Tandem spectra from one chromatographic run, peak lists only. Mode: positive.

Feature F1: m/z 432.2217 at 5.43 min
* (432.2212 100)
* (211.1067 16)
* (429.3122 11)
* (396.2430 10)
* (187.0311 5)
* (430.3148 5)
* (223.0122 5)
* (123.0519 4)
* (156.0084 4)
* (391.2360 3)

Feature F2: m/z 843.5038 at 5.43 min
* (843.5035 100)
* (730.4178 13)
* (569.3302 10)
* (731.4222 5)
* (432.2219 4)
* (570.3358 3)
* (255.1545 3)
* (481.3345 2)
* (368.2451 2)
* (608.3079 2)

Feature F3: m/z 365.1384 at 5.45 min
* (225.1456 100)
* (183.0949 79)
* (169.0781 70)
* (211.1291 54)
* (159.0924 47)
* (197.1119 47)
* (119.0563 43)
* (131.0583 42)
* (155.0607 40)
* (157.0767 38)

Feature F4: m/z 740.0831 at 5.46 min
* (429.8409 100)
* (431.8396 90)
* (433.8401 30)
* (350.9191 19)
* (430.8447 14)
* (432.8427 12)
* (738.0845 9)
* (352.9177 9)
* (737.5044 8)
* (427.8420 8)

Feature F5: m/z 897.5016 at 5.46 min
* (897.5033 100)
* (524.3314 4)
* (398.2581 3)
* (480.2422 2)
* (419.1516 2)
* (482.2469 2)
* (399.2592 1)
* (385.1708 1)
* (525.3289 1)
* (441.2484 1)

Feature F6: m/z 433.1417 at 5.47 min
* (211.1072 100)
* (223.0103 19)
* (187.0308 18)
* (123.0519 16)
* (180.0622 15)
* (212.1101 12)
* (225.0077 11)
* (127.0029 7)
* (365.1357 7)
* (159.0328 6)

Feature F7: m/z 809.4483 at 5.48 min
* (809.4483 100)
* (807.6083 7)
* (398.2574 4)
* (419.1472 3)
* (373.2284 2)
* (515.3131 2)
* (374.2308 2)
* (806.6004 2)
* (805.5989 2)
* (421.1422 2)

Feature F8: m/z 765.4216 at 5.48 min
* (765.4218 100)
* (763.5345 7)
* (373.2264 2)
* (298.1675 2)
* (374.2266 1)
* (417.2536 1)
* (405.2560 1)
* (375.2413 1)
* (413.2240 1)
* (398.2637 1)

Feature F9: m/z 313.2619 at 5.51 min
* (313.2628 100)
* (95.0531 51)
* (85.0670 27)
* (130.9727 24)
* (143.0588 20)
* (167.0626 20)
* (129.0436 19)
* (71.0479 19)
* (257.2332 19)
* (148.9893 19)

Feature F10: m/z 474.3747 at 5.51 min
* (474.3717 100)
* (236.1324 57)
* (313.2616 33)
* (471.4108 14)
* (130.0587 10)
* (239.2201 9)
* (412.3360 8)
* (237.1362 8)
* (456.3628 8)
* (96.9968 8)

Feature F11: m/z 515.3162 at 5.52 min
* (515.3161 100)
* (104.0760 7)
* (132.0750 2)
* (512.3198 2)
* (512.8201 1)
* (156.0117 1)
* (266.1317 1)
* (275.1365 1)
* (513.3500 1)
* (311.0533 1)

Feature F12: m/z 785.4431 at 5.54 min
* (785.4435 100)
* (782.5348 10)
* (781.5322 6)
* (447.8351 5)
* (783.5435 4)
* (433.2891 3)
* (445.8384 3)
* (488.2590 2)
* (264.1815 2)
* (373.2270 2)

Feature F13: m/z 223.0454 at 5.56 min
* (208.9922 100)
* (207.0129 82)
* (190.9800 67)
* (209.9932 15)
* (208.0128 10)
* (169.0118 9)
* (210.9905 8)
* (191.9803 8)
* (196.9557 5)
* (150.9998 5)

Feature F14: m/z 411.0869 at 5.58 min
* (411.0865 100)
* (105.0384 9)
* (119.0561 5)
* (226.0269 5)
* (301.0472 4)
* (157.0784 4)
* (227.0219 4)
* (111.0509 4)
* (149.0348 3)
* (238.1663 3)

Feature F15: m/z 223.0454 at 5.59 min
* (208.9926 100)
* (207.0136 90)
* (190.9799 64)
* (210.9910 13)
* (191.9844 11)
* (196.9531 10)
* (180.9594 8)
* (208.0135 8)
* (150.9964 7)
* (132.9846 7)

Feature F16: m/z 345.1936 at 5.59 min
* (121.0727 100)
* (135.0895 81)
* (95.0528 68)
* (83.0509 65)
* (107.0555 63)
* (93.0380 60)
* (97.0695 54)
* (76.0027 52)
* (97.0327 51)
* (149.1067 50)

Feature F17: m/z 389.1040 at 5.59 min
* (225.0254 100)
* (223.0455 43)
* (299.0493 32)
* (207.0131 28)
* (226.0257 17)
* (386.2883 14)
* (281.0388 14)
* (167.0319 13)
* (300.0496 8)
* (227.0208 8)

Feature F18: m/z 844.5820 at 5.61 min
* (844.5819 100)
* (255.1541 11)
* (368.2454 9)
* (478.2278 8)
* (594.4204 6)
* (842.5308 5)
* (481.3315 4)
* (758.5071 4)
* (142.0591 3)
* (479.2334 3)

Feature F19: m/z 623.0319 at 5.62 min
* (623.0322 100)
* (540.0034 80)
* (477.9848 34)
* (547.3591 28)
* (558.0141 28)
* (475.9892 17)
* (393.9618 16)
* (455.9826 15)
* (413.9697 11)
* (415.9657 11)

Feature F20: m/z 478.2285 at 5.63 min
* (478.2285 100)
* (250.1619 11)
* (476.3899 7)
* (410.2222 6)
* (104.0760 5)
* (178.0648 3)
* (200.0480 2)
* (251.1639 2)
* (233.0606 2)
* (388.2430 2)

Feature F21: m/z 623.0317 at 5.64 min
* (623.0312 100)
* (540.0034 86)
* (477.9853 30)
* (558.0153 28)
* (475.9879 19)
* (455.9833 18)
* (393.9641 18)
* (415.9659 12)
* (331.9438 11)
* (413.9716 10)

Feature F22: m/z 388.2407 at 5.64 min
* (225.0250 100)
* (299.0494 35)
* (223.0453 35)
* (385.2845 27)
* (386.2882 27)
* (207.0126 22)
* (226.0257 15)
* (281.0373 13)
* (167.0319 9)
* (149.0194 8)

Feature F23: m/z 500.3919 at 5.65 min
* (500.3911 100)
* (236.1324 75)
* (482.3796 13)
* (237.1358 7)
* (483.3831 4)
* (144.0761 3)
* (497.3568 2)
* (339.2805 2)
* (497.3163 1)
* (498.3607 1)

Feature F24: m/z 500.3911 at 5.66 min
* (500.3913 100)
* (236.1323 74)
* (482.3802 10)
* (237.1359 9)
* (144.0765 5)
* (483.3860 3)
* (104.0761 3)
* (339.2802 2)
* (497.3551 2)
* (497.3224 2)

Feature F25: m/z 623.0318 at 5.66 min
* (623.0317 100)
* (540.0046 81)
* (477.9855 30)
* (558.0138 26)
* (475.9900 18)
* (393.9642 15)
* (455.9836 15)
* (413.9696 11)
* (415.9651 11)
* (331.9427 9)

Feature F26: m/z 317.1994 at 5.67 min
* (168.0544 100)
* (153.0306 70)
* (125.0313 68)
* (167.0473 65)
* (317.1991 56)
* (154.0365 40)
* (95.0522 37)
* (107.0552 37)
* (81.0355 35)
* (181.0642 30)

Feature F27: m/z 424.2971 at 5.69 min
* (424.2969 100)
* (169.0184 93)
* (168.0342 41)
* (364.2726 27)
* (171.0158 25)
* (186.0468 21)
* (324.3148 21)
* (170.0274 17)
* (392.2271 11)
* (365.2751 6)

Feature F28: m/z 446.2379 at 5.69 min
* (446.2376 100)

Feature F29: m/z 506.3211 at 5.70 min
* (506.3208 100)
* (504.3867 45)
* (104.0760 23)
* (132.0744 6)
* (504.2445 1)
* (105.0794 1)
* (488.3073 1)
* (360.1491 1)
* (322.1996 1)
* (86.0627 1)

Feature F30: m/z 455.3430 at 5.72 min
* (130.0222 100)
* (147.0511 22)
* (84.0102 19)
* (129.0386 10)
* (291.2541 8)
* (131.0250 8)
* (453.3222 6)
* (453.2922 4)
* (101.0398 4)
* (95.0537 3)

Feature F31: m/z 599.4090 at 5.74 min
* (109.0706 100)
* (147.0549 40)
* (233.1355 27)
* (157.0761 22)
* (135.0537 22)
* (119.0564 19)
* (167.0831 18)
* (159.0561 18)
* (173.1097 17)
* (197.1126 17)

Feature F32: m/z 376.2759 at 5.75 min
* (95.0530 100)
* (109.0711 81)
* (105.0392 74)
* (107.0548 72)
* (119.0563 71)
* (133.0739 69)
* (93.0368 59)
* (121.0722 52)
* (147.0920 48)
* (145.0752 47)

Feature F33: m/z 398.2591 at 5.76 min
* (285.1689 100)
* (398.2592 80)
* (286.1729 11)
* (264.2511 8)
* (282.2659 7)
* (86.0624 3)
* (357.1967 2)
* (287.1723 2)
* (108.0485 2)
* (157.0760 2)

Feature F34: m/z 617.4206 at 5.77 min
* (109.0709 100)
* (147.0548 36)
* (135.0537 27)
* (161.0719 23)
* (157.0768 20)
* (167.0834 19)
* (540.0056 19)
* (159.0563 18)
* (119.0562 18)
* (145.0753 16)

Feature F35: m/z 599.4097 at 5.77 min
* (109.0709 100)
* (147.0541 47)
* (233.1364 39)
* (167.0830 32)
* (157.0760 29)
* (159.0561 26)
* (145.0745 24)
* (121.0733 24)
* (195.0968 21)
* (171.0936 20)

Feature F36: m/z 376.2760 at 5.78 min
* (105.0388 100)
* (119.0562 89)
* (161.1082 70)
* (95.0538 66)
* (109.0711 59)
* (93.0375 59)
* (147.0909 58)
* (133.0748 57)
* (107.0539 57)
* (91.0213 57)

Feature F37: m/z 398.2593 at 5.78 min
* (264.2538 100)
* (282.2654 94)
* (285.1689 28)
* (398.2607 24)
* (265.2385 22)
* (324.2782 14)
* (342.2880 13)
* (252.2525 13)
* (357.1939 9)
* (300.2773 8)

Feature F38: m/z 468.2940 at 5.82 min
* (468.2939 100)
* (465.2859 6)
* (465.7865 4)
* (133.0595 2)
* (89.0262 1)
* (466.2883 1)
* (177.0904 1)
* (333.1789 1)
* (144.0511 1)
* (466.7886 1)

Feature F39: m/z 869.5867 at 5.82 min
* (869.5867 100)

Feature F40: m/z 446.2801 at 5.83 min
* (446.2799 100)
* (443.3296 46)
* (444.3330 17)
* (443.2717 10)
* (443.7736 7)
* (444.2773 2)
* (133.0589 2)
* (89.0265 1)
* (177.0913 1)
* (421.2557 1)

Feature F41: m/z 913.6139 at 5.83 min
* (913.6135 100)
* (781.5236 1)

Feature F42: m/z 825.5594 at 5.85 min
* (825.5594 100)

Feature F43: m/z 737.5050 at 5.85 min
* (737.5055 100)

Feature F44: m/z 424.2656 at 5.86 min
* (424.2655 100)
* (421.7591 17)
* (421.2574 15)
* (89.0264 6)
* (422.2602 6)
* (133.0587 4)
* (386.0646 3)
* (422.7563 2)
* (344.2102 2)
* (364.2703 2)

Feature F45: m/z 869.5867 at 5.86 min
* (869.5867 100)
* (494.2586 10)
* (737.5048 5)
* (495.2618 2)
* (399.2415 2)
* (496.2616 2)
* (753.4751 2)
* (738.5079 2)
* (821.4529 1)
* (529.3396 1)

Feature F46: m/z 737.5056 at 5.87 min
* (737.5059 100)

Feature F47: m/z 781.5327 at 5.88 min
* (781.5323 100)

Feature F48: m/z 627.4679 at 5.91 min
* (324.1961 100)
* (133.0585 100)
* (329.1972 71)
* (89.0263 70)
* (561.3967 49)
* (177.0902 47)
* (624.0344 33)
* (326.1930 26)
* (325.1972 19)
* (578.3657 16)

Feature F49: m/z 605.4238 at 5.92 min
* (605.4234 100)
* (302.2121 28)
* (304.2096 8)
* (303.2155 5)
* (305.2129 1)
* (218.1488 1)
* (182.1688 1)

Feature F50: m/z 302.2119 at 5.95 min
* (302.2119 100)
* (102.0599 56)
* (218.1483 16)
* (182.1687 12)
* (109.0707 6)
* (81.0349 6)
* (95.0526 6)
* (220.1456 4)
* (85.0311 3)
* (123.0882 3)

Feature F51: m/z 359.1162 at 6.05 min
* (116.0231 100)
* (172.0928 56)
* (87.9878 22)
* (359.1151 13)
* (356.2767 12)
* (357.2794 5)
* (105.0382 5)
* (118.0184 4)
* (173.0984 4)
* (117.0274 4)

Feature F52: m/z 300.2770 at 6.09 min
* (282.2646 100)
* (283.2522 69)
* (119.0554 57)
* (105.0389 52)
* (109.0704 51)
* (95.0537 43)
* (145.0754 37)
* (102.0599 34)
* (147.0918 33)
* (81.0360 30)

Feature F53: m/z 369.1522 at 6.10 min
* (123.0881 100)
* (147.0910 55)
* (145.0756 37)
* (131.0577 30)
* (133.0738 26)
* (105.0389 25)
* (81.0354 15)
* (107.0543 15)
* (157.0768 14)
* (159.0919 13)

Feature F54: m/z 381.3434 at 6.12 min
* (145.0758 100)
* (159.0932 69)
* (381.3420 55)
* (147.0911 51)
* (133.0734 37)
* (105.0396 32)
* (131.0580 29)
* (109.0706 28)
* (81.0355 27)
* (157.0763 24)

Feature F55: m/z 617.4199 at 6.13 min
* (540.0035 100)
* (614.3932 77)
* (477.9851 45)
* (558.0137 36)
* (614.8949 34)
* (393.9621 25)
* (615.3934 22)
* (455.9814 19)
* (475.9899 18)
* (109.0709 16)

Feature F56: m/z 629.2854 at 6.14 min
* (627.2870 100)
* (629.2856 89)
* (547.3590 70)
* (548.3627 23)
* (549.3661 4)
* (165.1037 1)
* (149.0706 1)
* (221.1352 1)
* (127.0841 1)
* (155.0819 1)

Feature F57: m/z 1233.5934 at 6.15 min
* (627.2872 100)
* (629.2856 94)
* (628.2905 33)
* (630.2888 28)
* (631.2911 5)
* (547.3591 2)

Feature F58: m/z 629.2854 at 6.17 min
* (627.2868 100)
* (629.2854 90)
* (547.3587 81)
* (548.3619 29)
* (549.3663 5)
* (127.0840 2)
* (149.0709 1)
* (155.0817 1)
* (221.1349 1)
* (165.1049 1)

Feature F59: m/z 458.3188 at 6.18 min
* (458.3190 100)
* (428.3083 2)
* (429.3114 1)

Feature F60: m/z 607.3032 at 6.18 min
* (165.1037 100)
* (221.1356 73)
* (175.1260 65)
* (163.0880 61)
* (193.1380 56)
* (155.0818 50)
* (453.3313 49)
* (471.3427 48)
* (605.2413 47)
* (147.0908 47)

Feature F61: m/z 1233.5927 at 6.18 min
* (629.2855 100)
* (627.2875 80)
* (630.2882 34)
* (628.2917 32)
* (623.4081 11)
* (631.2926 7)
* (597.2722 5)
* (624.4095 4)
* (547.3569 2)
* (632.2593 1)

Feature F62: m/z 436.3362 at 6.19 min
* (166.0993 100)
* (149.0708 24)
* (372.2818 14)
* (148.0863 14)
* (180.1171 14)
* (167.1017 13)
* (404.3082 10)
* (167.0842 8)
* (123.0519 7)
* (121.0724 6)

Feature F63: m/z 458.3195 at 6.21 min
* (458.3196 100)
* (207.1539 11)
* (229.1408 8)
* (189.1418 6)
* (437.3351 5)
* (455.3448 5)
* (233.1360 4)
* (456.3485 4)
* (438.3362 3)
* (230.1467 3)

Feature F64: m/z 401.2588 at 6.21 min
* (123.0514 100)
* (399.3006 83)
* (189.0282 69)
* (187.0304 49)
* (401.2578 48)
* (225.0081 43)
* (151.0501 42)
* (161.0302 32)
* (124.0550 29)
* (159.0329 26)

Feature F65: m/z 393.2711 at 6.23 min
* (391.2371 100)
* (349.1881 34)
* (159.0922 27)
* (145.0755 26)
* (119.0566 23)
* (157.0763 21)
* (105.0388 20)
* (171.0933 16)
* (131.0584 16)
* (133.0737 16)

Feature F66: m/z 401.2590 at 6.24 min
* (399.3015 100)
* (401.2590 49)
* (123.0515 8)
* (399.2423 8)
* (189.0277 7)
* (359.2083 6)
* (161.0304 5)
* (187.0298 5)
* (117.0409 4)
* (341.1668 4)

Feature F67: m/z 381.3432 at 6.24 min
* (145.0759 100)
* (159.0925 99)
* (381.3420 75)
* (147.0919 48)
* (131.0579 45)
* (95.0524 40)
* (105.0391 38)
* (133.0739 36)
* (173.1109 29)
* (157.0760 24)

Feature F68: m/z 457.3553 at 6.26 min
* (130.0221 100)
* (147.0504 20)
* (84.0105 13)
* (129.0389 10)
* (310.2985 7)
* (131.0246 6)
* (341.1681 5)
* (135.0910 4)
* (391.2402 4)
* (293.2708 4)

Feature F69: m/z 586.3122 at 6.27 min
* (572.3143 100)
* (437.7487 60)
* (572.8139 51)
* (425.7226 44)
* (523.7859 40)
* (121.0731 37)
* (439.7207 36)
* (242.1170 35)
* (135.0892 33)
* (145.0757 31)

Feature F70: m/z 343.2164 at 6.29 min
* (282.2649 100)
* (341.1700 63)
* (171.0936 56)
* (105.0386 42)
* (159.0920 39)
* (133.0732 38)
* (157.0750 37)
* (117.0401 35)
* (185.1104 34)
* (145.0753 34)

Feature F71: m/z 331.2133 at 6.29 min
* (331.2142 100)
* (289.1635 21)
* (133.0733 7)
* (187.0927 7)
* (133.0367 6)
* (93.0385 6)
* (123.0898 6)
* (121.0723 5)
* (91.0222 5)
* (159.0972 5)

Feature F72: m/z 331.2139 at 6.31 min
* (331.2131 100)
* (105.0392 16)
* (289.1639 15)
* (95.0526 12)
* (145.0747 11)
* (117.0412 11)
* (281.0805 9)
* (161.1086 9)
* (159.0557 8)
* (133.0737 8)

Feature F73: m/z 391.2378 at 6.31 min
* (391.2368 100)
* (257.2108 83)
* (175.1262 24)
* (133.0737 23)
* (147.0915 21)
* (225.0242 21)
* (349.1880 18)
* (123.0885 17)
* (258.2139 14)
* (187.1284 11)

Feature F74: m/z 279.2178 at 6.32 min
* (95.0525 100)
* (81.0350 69)
* (109.0714 29)
* (121.0730 22)
* (93.0366 21)
* (67.0170 18)
* (123.0891 17)
* (107.0565 14)
* (147.0896 10)
* (79.0193 9)

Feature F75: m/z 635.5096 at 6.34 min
* (633.4559 100)
* (405.4024 27)
* (597.2701 12)
* (387.3916 12)
* (406.4068 8)
* (95.0536 7)
* (423.4130 5)
* (97.0699 5)
* (533.2495 5)
* (109.0705 5)

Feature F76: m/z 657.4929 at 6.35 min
* (657.4937 100)
* (655.4752 32)
* (655.4056 6)
* (654.4019 5)
* (150.0662 5)
* (654.4501 4)
* (611.4484 4)
* (621.9116 3)
* (481.4224 3)
* (594.1653 3)

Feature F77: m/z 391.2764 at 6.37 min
* (257.2106 100)
* (133.0741 47)
* (175.1256 31)
* (123.0885 29)
* (109.0703 26)
* (225.0257 25)
* (121.0721 19)
* (147.0914 18)
* (187.1278 18)
* (149.1067 18)

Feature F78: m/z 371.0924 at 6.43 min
* (284.9961 100)
* (266.9838 48)
* (299.0486 39)
* (268.9655 25)
* (73.0104 21)
* (285.9957 19)
* (281.0371 17)
* (149.0197 12)
* (283.0172 12)
* (369.2893 11)

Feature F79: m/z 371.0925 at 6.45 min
* (284.9964 100)
* (369.2892 74)
* (266.9851 58)
* (266.2683 40)
* (299.0498 34)
* (285.9998 30)
* (268.9654 24)
* (281.0370 22)
* (73.0107 21)
* (300.0454 16)

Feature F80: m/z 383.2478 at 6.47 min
* (342.2325 100)
* (383.2472 83)
* (266.2691 81)
* (326.2946 73)
* (308.2823 39)
* (284.2819 23)
* (343.2370 22)
* (95.0532 18)
* (105.0399 11)
* (81.0350 10)

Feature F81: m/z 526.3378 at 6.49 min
* (526.3376 100)
* (523.3287 2)
* (523.8305 1)
* (133.0582 1)
* (177.0889 1)
* (89.0261 1)
* (144.0511 1)
* (524.3333 1)

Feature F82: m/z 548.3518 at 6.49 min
* (548.3517 100)
* (311.1772 7)
* (329.1898 5)
* (545.4014 5)
* (546.4057 3)
* (533.2538 3)
* (545.3416 3)
* (476.2123 2)
* (521.2529 2)
* (501.0738 2)

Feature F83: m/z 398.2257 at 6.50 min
* (148.9979 100)
* (398.2252 95)
* (145.0752 94)
* (159.0930 76)
* (147.0913 62)
* (287.1847 58)
* (240.0850 57)
* (395.3598 53)
* (268.0821 38)
* (396.3617 31)

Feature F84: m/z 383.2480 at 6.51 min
* (383.2476 100)
* (312.1816 52)
* (266.2673 42)
* (311.1805 39)
* (326.2939 31)
* (342.2322 30)
* (330.1917 30)
* (329.1873 27)
* (381.2346 24)
* (308.2823 21)

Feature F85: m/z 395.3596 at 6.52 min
* (145.0754 100)
* (159.0927 93)
* (395.3593 75)
* (147.0910 49)
* (133.0736 44)
* (173.1104 29)
* (105.0390 27)
* (95.0530 25)
* (131.0582 25)
* (81.0350 22)

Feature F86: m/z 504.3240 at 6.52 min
* (504.3237 100)
* (501.3136 4)
* (501.3719 2)
* (465.3311 2)
* (501.8150 2)
* (502.3733 2)
* (133.0594 1)
* (237.2048 1)
* (502.3193 1)
* (219.1913 1)

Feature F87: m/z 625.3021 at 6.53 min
* (622.0289 100)
* (623.0316 27)
* (625.3019 24)
* (540.0043 11)
* (552.2726 8)
* (565.2811 5)
* (325.2601 5)
* (477.9857 5)
* (558.0136 4)
* (553.2753 3)

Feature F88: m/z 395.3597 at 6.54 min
* (159.0927 100)
* (145.0754 99)
* (395.3596 69)
* (133.0739 48)
* (147.0914 45)
* (131.0583 30)
* (157.0766 29)
* (105.0388 29)
* (173.1101 29)
* (95.0528 27)

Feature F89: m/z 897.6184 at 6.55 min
* (897.6180 100)

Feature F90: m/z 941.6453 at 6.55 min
* (941.6444 100)
* (687.4793 2)
* (347.1890 2)
* (615.4218 1)
* (659.3616 1)
* (359.1805 1)
* (395.3585 1)

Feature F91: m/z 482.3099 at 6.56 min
* (482.3100 100)
* (479.3033 4)
* (479.8030 2)
* (299.0507 2)
* (223.0448 2)
* (344.2313 2)
* (479.3432 2)
* (480.3052 1)
* (133.0600 1)
* (480.3498 1)

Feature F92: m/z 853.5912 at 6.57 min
* (853.5911 100)

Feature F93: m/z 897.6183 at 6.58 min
* (897.6184 100)
* (877.5882 2)
* (386.2013 2)
* (344.2305 1)
* (878.5903 1)
* (209.1087 1)
* (313.2607 1)
* (181.1125 1)
* (150.0662 1)
* (894.5048 1)

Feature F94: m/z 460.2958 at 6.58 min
* (460.2952 100)
* (299.0501 58)
* (223.0454 38)
* (225.0255 37)
* (457.3453 24)
* (281.0381 21)
* (458.3475 14)
* (457.2907 13)
* (284.9946 12)
* (355.0624 11)

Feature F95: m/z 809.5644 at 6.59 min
* (809.5643 100)

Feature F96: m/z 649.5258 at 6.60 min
* (433.4343 100)
* (415.4233 47)
* (434.4370 33)
* (647.4719 22)
* (109.0709 20)
* (95.0528 18)
* (97.0690 17)
* (416.4277 17)
* (123.0880 16)
* (111.0866 16)

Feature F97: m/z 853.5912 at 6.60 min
* (853.5908 100)
* (851.5425 1)
* (184.0524 1)

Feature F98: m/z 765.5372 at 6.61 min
* (765.5373 100)

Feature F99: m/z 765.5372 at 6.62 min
* (765.5372 100)

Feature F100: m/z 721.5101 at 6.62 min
* (721.5099 100)

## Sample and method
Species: Rivulariaceae (cyanobacteria)
Instrument: maXis
Method: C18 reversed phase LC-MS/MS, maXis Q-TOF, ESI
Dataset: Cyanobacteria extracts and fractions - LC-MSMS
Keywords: Rivulariaceae, Cyanobacteria
